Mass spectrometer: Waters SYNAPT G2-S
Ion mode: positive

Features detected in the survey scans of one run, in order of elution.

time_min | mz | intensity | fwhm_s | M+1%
13.73 | 803.565 | 2.2e2 | 3 | -
13.74 | 910.725 | 4.8e2 | 3 | -
13.74 | 954.735 | 3.6e2 | 5 | -
13.74 | 910.548 | 3.2e2 | 15 | -
13.74 | 537.393 | 2.6e2 | 3 | -
13.74 | 297.242 | 2.5e2 | 4 | -
13.75 | 951.729 | 5.4e2 | 4 | -
13.75 | 617.510 | 4.0e2 | 16 | -
13.75 | 797.613 | 4.0e2 | 2 | -
13.75 | 453.357 | 3.9e2 | 4 | -
13.75 | 869.720 | 3.5e2 | 16 | -
13.75 | 790.595 | 3.3e2 | 7 | -
13.75 | 747.568 | 3.3e2 | 5 | -
13.75 | 965.809 | 2.7e2 | 4 | -
13.75 | 311.296 | 2.6e2 | 4 | -
13.75 | 658.521 | 2.5e2 | 2 | -
13.75 | 653.541 | 5.8e2 | 6 | -
13.75 | 494.396 | 3.5e2 | 4 | -
13.75 | 969.723 | 3.5e2 | 4 | -
13.75 | 383.309 | 3.3e2 | 4 | -
13.75 | 901.709 | 3.3e2 | 4 | -
13.75 | 983.707 | 3.3e2 | 3 | -
13.75 | 241.236 | 2.9e2 | 3 | -
13.75 | 931.758 | 2.8e2 | 8 | -
13.75 | 887.555 | 5.5e2 | 17 | -
13.75 | 725.513 | 5.4e2 | 15 | -
13.75 | 817.581 | 4.7e2 | 22 | -
13.75 | 931.747 | 3.6e2 | 9 | -
13.75 | 904.754 | 3.5e2 | 4 | -
13.75 | 616.495 | 3.4e2 | 5 | -
13.75 | 329.316 | 3.2e2 | 3 | -
13.75 | 507.404 | 3.2e2 | 3 | -
13.75 | 952.696 | 3.1e2 | 3 | -
13.75 | 441.319 | 2.9e2 | 1 | -
13.75 | 633.503 | 2.5e2 | 1 | -
13.76 | 149.023 | 5.2e2 | 14 | -
13.76 | 746.554 | 3.2e2 | 4 | -
13.76 | 682.589 | 2.7e2 | 3 | -
13.76 | 959.730 | 2.7e2 | 3 | -
13.76 | 261.127 | 2.3e2 | 3 | -
13.76 | 228.233 | 2.2e2 | 4 | -
13.76 | 633.332 | 4.7e2 | 4 | -
13.76 | 959.557 | 2.8e2 | 2 | -
13.76 | 901.679 | 2.7e2 | 2 | -
13.76 | 984.730 | 2.6e2 | 5 | -
13.77 | 494.389 | 4.8e2 | 3 | -
13.77 | 935.728 | 4.6e2 | 3 | 66
13.77 | 945.720 | 4.2e2 | 14 | -
13.77 | 685.518 | 3.7e2 | 10 | -
13.77 | 505.389 | 3.1e2 | 11 | -
13.77 | 853.727 | 2.2e2 | 3 | -
13.78 | 301.285 | 5.3e2 | 14 | -
13.78 | 797.531 | 2.6e2 | 3 | -
13.78 | 319.285 | 2.6e2 | 2 | -
13.78 | 167.155 | 2.4e2 | 3 | -
13.78 | 978.761 | 2.3e2 | 2 | -
13.78 | 843.613 | 3.4e2 | 7 | -
13.78 | 600.468 | 3.3e2 | 2 | -
13.78 | 971.674 | 3.1e2 | 3 | -
13.78 | 740.635 | 3.0e2 | 3 | -
13.78 | 871.624 | 2.9e2 | 3 | -
13.78 | 933.712 | 2.6e2 | 2 | -
13.78 | 792.676 | 5.0e2 | 2 | -
13.78 | 653.556 | 4.7e2 | 2 | -
13.78 | 956.748 | 3.4e2 | 3 | -
13.78 | 627.368 | 2.9e2 | 2 | -
13.78 | 773.603 | 2.3e2 | 2 | -
13.79 | 815.569 | 5.8e2 | 6 | -
13.79 | 688.156 | 4.4e2 | 16 | -
13.79 | 946.784 | 4.1e2 | 11 | -
13.79 | 669.545 | 3.6e2 | 3 | -
13.79 | 556.443 | 3.0e2 | 7 | -
13.79 | 807.653 | 2.6e2 | 3 | -
13.80 | 943.719 | 4.9e2 | 5 | -
13.80 | 953.703 | 3.1e2 | 4 | -
13.80 | 888.561 | 2.6e2 | 6 | -
13.80 | 985.748 | 2.5e2 | 6 | -
13.80 | 910.715 | 4.8e2 | 3 | -
13.80 | 747.498 | 4.6e2 | 8 | -
13.80 | 838.557 | 4.5e2 | 8 | -
13.80 | 942.707 | 4.4e2 | 6 | -
13.80 | 928.534 | 4.2e2 | 6 | -
13.80 | 801.582 | 3.8e2 | 17 | -
13.80 | 124.087 | 3.6e2 | 15 | -
13.80 | 644.565 | 3.4e2 | 1 | -
13.80 | 195.123 | 2.9e2 | 6 | -
13.80 | 640.623 | 2.9e2 | 15 | -
13.81 | 256.263 | 4.9e2 | 9 | -
13.81 | 841.571 | 4.8e2 | 7 | -
13.81 | 571.462 | 4.6e2 | 10 | -
13.81 | 325.214 | 4.2e2 | 3 | -
13.81 | 813.591 | 3.8e2 | 4 | -
13.81 | 717.534 | 3.5e2 | 12 | -
13.81 | 836.549 | 3.4e2 | 6 | -
13.81 | 1021.365 | 3.0e2 | 2 | -
13.81 | 627.362 | 2.7e2 | 7 | -
13.81 | 935.738 | 2.5e2 | 5 | -
13.81 | 1020.377 | 2.4e2 | 2 | -
13.81 | 576.571 | 5.3e2 | 5 | -
13.81 | 599.497 | 5.2e2 | 2 | -
13.81 | 957.682 | 4.2e2 | 5 | -
13.81 | 923.696 | 4.0e2 | 17 | -
13.81 | 773.622 | 3.4e2 | 4 | -
13.81 | 839.625 | 3.4e2 | 7 | -
13.81 | 370.355 | 3.1e2 | 11 | -
13.81 | 816.567 | 3.1e2 | 8 | -
13.81 | 961.753 | 3.0e2 | 6 | -
13.81 | 953.556 | 2.9e2 | 5 | -
13.81 | 956.719 | 2.5e2 | 2 | -
13.81 | 277.216 | 2.4e2 | 5 | -
13.81 | 897.674 | 2.4e2 | 1 | -
13.81 | 901.673 | 2.2e2 | 4 | -
13.81 | 927.520 | 5.6e2 | 7 | -
13.81 | 339.289 | 5.0e2 | 6 | -
13.81 | 413.266 | 4.9e2 | 16 | -
13.81 | 679.569 | 4.2e2 | 5 | 49
13.81 | 746.561 | 3.7e2 | 8 | -
13.81 | 958.700 | 3.0e2 | 6 | -
13.81 | 313.177 | 2.8e2 | 6 | -
13.81 | 956.762 | 2.4e2 | 4 | -
13.82 | 343.295 | 4.8e2 | 12 | -
13.82 | 928.544 | 4.3e2 | 4 | -
13.82 | 769.596 | 4.1e2 | 8 | -
13.82 | 839.561 | 4.1e2 | 11 | -
13.82 | 853.651 | 3.9e2 | 15 | -
13.82 | 510.684 | 3.3e2 | 7 | -
13.82 | 825.624 | 3.2e2 | 5 | -
13.82 | 964.800 | 2.6e2 | 4 | -
13.82 | 469.328 | 2.5e2 | 7 | -
13.82 | 507.407 | 2.4e2 | 8 | -
13.82 | 907.699 | 2.3e2 | 6 | -
13.82 | 637.466 | 2.3e2 | 4 | -
13.82 | 799.637 | 2.2e2 | 7 | -
13.85 | 604.601 | 5.3e2 | 7 | -
13.86 | 909.544 | 5.7e2 | 29 | -
13.86 | 716.549 | 3.1e2 | 4 | -
13.86 | 626.377 | 3.0e2 | 5 | -
13.86 | 937.569 | 5.7e2 | 4 | -
13.86 | 576.507 | 4.6e2 | 5 | -
13.86 | 290.087 | 4.4e2 | 6 | -
13.86 | 789.543 | 4.2e2 | 6 | -
13.86 | 887.725 | 4.2e2 | 17 | -
13.86 | 725.514 | 3.9e2 | 9 | -
13.86 | 884.700 | 3.4e2 | 8 | -
13.86 | 929.712 | 3.2e2 | 5 | -
13.86 | 885.727 | 2.9e2 | 7 | -
13.86 | 993.736 | 2.9e2 | 6 | -
13.86 | 1007.696 | 2.6e2 | 6 | -
13.86 | 964.705 | 2.6e2 | 4 | 97
13.86 | 887.586 | 2.4e2 | 2 | -
13.87 | 333.335 | 4.4e2 | 6 | -
13.87 | 944.700 | 4.3e2 | 21 | -
13.87 | 139.123 | 3.0e2 | 4 | -
13.87 | 947.803 | 3.0e2 | 4 | -
13.87 | 167.155 | 2.4e2 | 4 | -
13.88 | 827.603 | 4.6e2 | 6 | -
13.88 | 954.723 | 4.3e2 | 6 | -
13.88 | 861.546 | 4.1e2 | 11 | -
13.88 | 613.485 | 3.6e2 | 2 | -
13.88 | 774.534 | 2.8e2 | 8 | -
13.88 | 804.632 | 2.5e2 | 4 | -
13.88 | 613.553 | 4.6e2 | 10 | -
13.88 | 901.692 | 4.6e2 | 6 | -
13.88 | 946.713 | 3.4e2 | 10 | -
13.88 | 798.635 | 3.2e2 | 2 | -
13.88 | 615.503 | 3.0e2 | 4 | -
13.88 | 730.560 | 3.0e2 | 4 | -
13.88 | 963.791 | 2.9e2 | 4 | -
13.88 | 654.557 | 2.9e2 | 4 | -
13.88 | 813.576 | 2.6e2 | 3 | -
13.88 | 531.401 | 2.5e2 | 2 | -
13.89 | 647.347 | 5.1e2 | 5 | -
13.89 | 702.532 | 5.0e2 | 8 | -
13.89 | 430.392 | 4.3e2 | 3 | -
13.89 | 640.585 | 3.9e2 | 21 | -
13.89 | 787.596 | 3.8e2 | 3 | -
13.89 | 617.549 | 3.6e2 | 6 | -
13.89 | 935.545 | 3.5e2 | 4 | -
13.89 | 744.580 | 3.1e2 | 10 | -
13.89 | 999.710 | 2.9e2 | 4 | -
13.89 | 957.709 | 2.9e2 | 5 | -
13.90 | 600.471 | 3.2e2 | 7 | -
13.90 | 329.250 | 5.7e2 | 9 | -
13.90 | 929.717 | 5.7e2 | 2 | -
13.90 | 598.487 | 4.3e2 | 3 | -
13.90 | 886.548 | 4.0e2 | 6 | -
13.90 | 991.708 | 3.7e2 | 3 | -
13.90 | 342.308 | 3.6e2 | 23 | -
13.90 | 899.687 | 3.5e2 | 15 | -
13.90 | 740.639 | 3.3e2 | 5 | -
13.90 | 343.229 | 3.3e2 | 12 | -
13.90 | 959.742 | 3.3e2 | 3 | -
13.90 | 789.550 | 3.2e2 | 3 | -
13.90 | 943.687 | 3.0e2 | 3 | -
13.90 | 951.725 | 3.0e2 | 5 | -
13.91 | 703.540 | 5.2e2 | 3 | -
13.91 | 419.315 | 4.5e2 | 5 | -
13.91 | 377.326 | 4.2e2 | 13 | -
13.91 | 686.519 | 2.6e2 | 6 | -
13.91 | 915.694 | 2.6e2 | 7 | -
